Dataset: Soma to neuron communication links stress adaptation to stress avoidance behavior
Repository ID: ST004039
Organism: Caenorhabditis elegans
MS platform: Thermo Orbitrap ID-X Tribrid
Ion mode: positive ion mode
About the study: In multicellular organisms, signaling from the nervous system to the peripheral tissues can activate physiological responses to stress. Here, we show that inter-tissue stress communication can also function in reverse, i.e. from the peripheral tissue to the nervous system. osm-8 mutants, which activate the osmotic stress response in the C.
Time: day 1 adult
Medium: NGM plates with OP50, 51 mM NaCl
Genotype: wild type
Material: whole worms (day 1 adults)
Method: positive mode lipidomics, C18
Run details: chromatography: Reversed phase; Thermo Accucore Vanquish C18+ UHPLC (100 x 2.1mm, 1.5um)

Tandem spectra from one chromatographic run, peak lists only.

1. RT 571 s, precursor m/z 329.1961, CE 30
139.9036=93%
176.5670=85%
177.4082=92%
324.1721=100%

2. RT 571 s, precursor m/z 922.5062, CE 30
184.0737=76%
300.0150=100%
335.2780=32%
340.2430=39%
504.3448=48%
524.3164=58%

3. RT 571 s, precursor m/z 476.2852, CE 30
54.0522=89%
69.1664=100%
80.4217=81%
141.9202=75%
291.3841=72%
345.1405=94%

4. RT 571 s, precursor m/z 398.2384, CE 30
96.6458=75%
125.7530=92%
135.9572=100%
258.9701=81%

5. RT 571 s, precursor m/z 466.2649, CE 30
83.9620=98%
84.2593=100%
88.6591=91%
113.2991=86%
240.0530=93%
241.5972=93%

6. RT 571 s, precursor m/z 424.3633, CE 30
63.3291=86%
110.9045=90%
239.3795=100%

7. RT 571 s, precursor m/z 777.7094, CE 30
146.9818=99%
478.5347=59%
510.8708=56%
595.4692=100%

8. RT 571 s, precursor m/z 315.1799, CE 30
55.8138=81%
58.4616=91%
60.2911=82%
67.7636=86%
121.5192=100%
295.8413=90%

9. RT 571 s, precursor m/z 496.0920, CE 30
83.9573=72%
89.0588=100%
243.1997=83%
492.1396=82%

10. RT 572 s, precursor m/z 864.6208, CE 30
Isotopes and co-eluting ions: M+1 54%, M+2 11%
184.0731=100%
806.5646=4%

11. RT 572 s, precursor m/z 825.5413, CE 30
184.0734=41%
329.7809=21%
398.2810=24%
471.4745=29%
504.3452=67%
524.3150=100%
656.1584=26%

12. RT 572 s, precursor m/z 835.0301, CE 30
163.0172=6%
184.0730=100%
185.0767=21%
504.3485=19%
524.3102=28%
525.3146=8%

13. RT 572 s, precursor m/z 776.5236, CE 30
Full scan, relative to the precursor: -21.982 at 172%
184.0732=41%
197.8499=32%
220.8954=35%
351.2878=100%
397.4268=31%
635.5021=91%

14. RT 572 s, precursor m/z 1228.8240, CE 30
198.0872=26%
487.4579=31%
504.3457=84%
524.3137=100%
552.9618=24%
623.4974=44%
691.9294=29%
825.5552=38%
826.0563=33%
853.2972=27%
1185.0709=29%

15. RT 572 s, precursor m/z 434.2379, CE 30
51.4021=90%
124.4080=100%
151.0324=93%
152.9449=88%
217.1146=98%
268.3800=85%

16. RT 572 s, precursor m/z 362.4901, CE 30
52.3606=100%
74.7235=94%
75.0509=86%
82.0415=89%
117.6984=86%
127.6972=85%
133.2372=98%
168.1888=85%

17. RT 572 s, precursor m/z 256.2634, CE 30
114.6246=25%
123.2884=20%
146.3372=21%
256.2639=100%

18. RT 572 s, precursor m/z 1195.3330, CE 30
184.0739=100%
599.9332=19%
861.7346=19%
1014.3386=22%
1130.6000=21%

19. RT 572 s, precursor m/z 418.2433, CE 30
84.0381=77%
88.9018=81%
108.0851=82%
134.0197=100%
369.7394=92%

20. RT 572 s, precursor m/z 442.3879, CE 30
145.0259=100%
153.8180=97%
248.7373=85%
254.1124=80%

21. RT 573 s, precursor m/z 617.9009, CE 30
68.3147=81%
103.1487=85%
125.3365=91%
178.1683=93%
393.1559=96%
564.3692=100%

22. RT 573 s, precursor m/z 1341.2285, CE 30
259.0016=88%
350.0545=100%
429.9468=83%
803.5486=80%
926.4772=85%
964.6613=93%

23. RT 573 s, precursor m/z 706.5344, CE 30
126.4880=4%
184.0731=100%
195.5776=4%
696.6221=4%

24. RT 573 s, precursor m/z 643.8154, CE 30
135.6154=83%
416.4266=91%
583.1570=100%

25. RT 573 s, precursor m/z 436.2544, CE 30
78.4563=100%
85.5582=82%
105.6777=93%
158.2682=88%
201.4261=85%

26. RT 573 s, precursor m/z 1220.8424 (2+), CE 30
184.0521=4%
184.0731=100%
504.3456=6%
524.3164=15%
645.4847=27%
646.4856=11%
769.4764=15%
770.4807=5%
806.5673=10%
807.5801=6%
828.5489=26%
829.5458=10%

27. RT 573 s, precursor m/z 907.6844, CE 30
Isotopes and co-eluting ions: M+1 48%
180.0482=36%
184.0732=100%
532.8295=51%
640.9195=38%

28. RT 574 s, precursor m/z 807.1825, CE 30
184.0732=100%
185.0763=4%

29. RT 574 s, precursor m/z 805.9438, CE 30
184.0732=100%

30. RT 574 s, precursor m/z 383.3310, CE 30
66.4515=22%
114.7574=27%
205.0613=27%
383.3308=100%

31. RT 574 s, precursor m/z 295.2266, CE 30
102.3893=100%
104.6639=95%
126.2428=88%
128.8460=82%
138.9237=90%
209.4908=87%

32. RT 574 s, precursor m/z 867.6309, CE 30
184.0737=100%
185.0766=36%
292.6959=27%
491.8508=28%

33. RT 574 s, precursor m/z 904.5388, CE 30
472.8387=51%
904.5408=100%

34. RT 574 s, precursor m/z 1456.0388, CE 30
184.0732=100%
806.5637=10%

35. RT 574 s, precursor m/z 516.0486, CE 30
117.0869=82%
130.9334=100%
260.8821=73%
274.9969=71%

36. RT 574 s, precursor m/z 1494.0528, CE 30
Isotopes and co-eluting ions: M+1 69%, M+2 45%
184.0730=100%
185.0761=8%
807.5873=5%

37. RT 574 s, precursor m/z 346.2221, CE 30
62.8337=96%
68.7530=94%
87.9993=96%
105.5553=97%
115.9763=100%
134.6512=90%
168.9455=89%

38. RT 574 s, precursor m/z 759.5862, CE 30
86.0965=4%
184.0732=100%
185.0764=37%
186.0783=19%
280.1249=4%
288.2437=4%
303.2182=4%
570.5518=12%
705.2117=4%

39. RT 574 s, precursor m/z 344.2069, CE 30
58.0220=100%
60.9236=81%
64.6026=90%
67.8212=100%
81.3027=84%
89.6405=80%
101.1438=82%
126.7593=82%
150.1786=95%
218.5657=77%

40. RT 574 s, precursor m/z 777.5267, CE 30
90.0389=54%
97.8673=61%
146.9822=84%
456.6698=61%
588.3030=54%
611.9810=56%
636.5076=100%

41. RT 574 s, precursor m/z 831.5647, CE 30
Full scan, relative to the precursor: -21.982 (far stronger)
146.9822=21%
184.0731=100%
301.1870=5%
646.4862=8%
647.4955=22%
648.4968=26%
772.4891=9%
831.5635=6%

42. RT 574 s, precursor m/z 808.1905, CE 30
184.0733=100%
185.0765=15%

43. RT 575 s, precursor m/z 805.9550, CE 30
184.0732=100%

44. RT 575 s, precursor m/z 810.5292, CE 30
86.0963=6%
184.0732=100%
185.0766=38%
186.0776=30%
187.0809=7%

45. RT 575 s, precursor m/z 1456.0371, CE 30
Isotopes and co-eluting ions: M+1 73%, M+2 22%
184.0732=100%
185.0779=6%
285.9153=5%
807.5751=6%
853.1140=5%
872.9048=7%

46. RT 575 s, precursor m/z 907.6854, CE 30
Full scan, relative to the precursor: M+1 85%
108.9556=36%
137.0138=30%
166.2011=30%
184.0734=100%
321.8680=40%
806.5794=37%

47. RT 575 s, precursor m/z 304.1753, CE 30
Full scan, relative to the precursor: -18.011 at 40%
63.7301=100%
65.5702=100%
160.9115=86%

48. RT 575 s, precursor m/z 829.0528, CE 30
146.9816=72%
339.2891=7%
487.2217=5%
623.5035=9%
624.5065=4%
645.4850=100%
646.4884=46%
769.4774=26%
770.4799=14%

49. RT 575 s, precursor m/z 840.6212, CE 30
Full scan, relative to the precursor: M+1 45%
184.0731=100%
782.5717=8%

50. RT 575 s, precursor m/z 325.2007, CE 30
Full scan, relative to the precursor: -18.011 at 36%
73.4097=100%
191.0808=92%

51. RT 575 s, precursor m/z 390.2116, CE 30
88.1118=21%
149.0235=100%
340.6848=16%
351.8099=14%
